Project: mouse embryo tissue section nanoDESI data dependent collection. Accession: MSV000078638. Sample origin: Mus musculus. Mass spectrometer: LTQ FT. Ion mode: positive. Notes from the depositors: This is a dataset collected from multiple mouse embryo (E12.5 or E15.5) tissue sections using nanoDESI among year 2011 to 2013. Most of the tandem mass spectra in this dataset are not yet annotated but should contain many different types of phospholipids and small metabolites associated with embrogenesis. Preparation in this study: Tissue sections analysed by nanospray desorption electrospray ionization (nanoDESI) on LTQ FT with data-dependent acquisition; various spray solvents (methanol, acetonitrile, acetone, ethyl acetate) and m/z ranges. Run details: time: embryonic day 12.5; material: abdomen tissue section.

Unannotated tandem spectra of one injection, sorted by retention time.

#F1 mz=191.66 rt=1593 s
101.028;128
107.033;176
115.085;257
135.112;441
145.121;126
149.133;132
158.917;138
172.999;999
173.929;637
175.066;233

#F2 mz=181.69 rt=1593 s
121.037;88
122.980;999
135.041;156
136.066;68
137.030;110
138.969;71
148.975;111
163.017;578
164.018;91
165.091;189

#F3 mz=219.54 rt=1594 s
141.039;438
144.971;516
159.084;372
163.109;292
173.074;913
176.104;165
191.007;307
201.029;999
202.049;369
203.052;504

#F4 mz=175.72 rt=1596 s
59.961;470
112.038;84
116.040;474
129.020;137
130.061;371
131.124;282
147.074;358
157.062;955
158.012;999
159.106;100

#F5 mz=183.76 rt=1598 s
86.117;126
97.052;77
105.074;64
123.035;45
125.072;142
138.854;54
151.180;80
154.983;37
165.032;999
166.025;197

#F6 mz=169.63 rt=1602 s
94.112;68
95.072;260
108.993;143
110.010;63
123.099;119
125.145;170
137.027;226
138.058;85
150.978;733
151.953;999

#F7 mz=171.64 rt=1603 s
83.071;54
109.935;338
110.944;362
125.041;137
127.137;54
129.046;56
135.129;111
139.058;296
153.062;999
154.072;114

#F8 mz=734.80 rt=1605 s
478.239;544
666.707;601
674.415;785
675.395;999
676.237;576
689.039;571
691.342;766
701.552;627
703.671;563
717.442;656

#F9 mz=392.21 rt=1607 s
148.916;999
167.081;214
279.040;388
335.187;117
344.966;189
346.025;191
347.032;193
373.383;146
374.122;329
375.077;162

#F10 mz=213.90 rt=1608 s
127.135;107
138.957;187
153.078;646
167.122;119
169.008;400
177.195;230
181.076;705
183.182;249
195.067;999
195.947;611

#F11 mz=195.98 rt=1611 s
121.083;161
132.988;201
135.138;341
137.033;190
149.054;207
150.984;231
163.089;712
167.159;166
177.105;999
178.091;405

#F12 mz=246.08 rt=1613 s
141.012;204
187.051;203
199.998;999
201.098;216
203.096;105
213.137;172
215.085;221
227.084;431
228.223;253
229.110;204
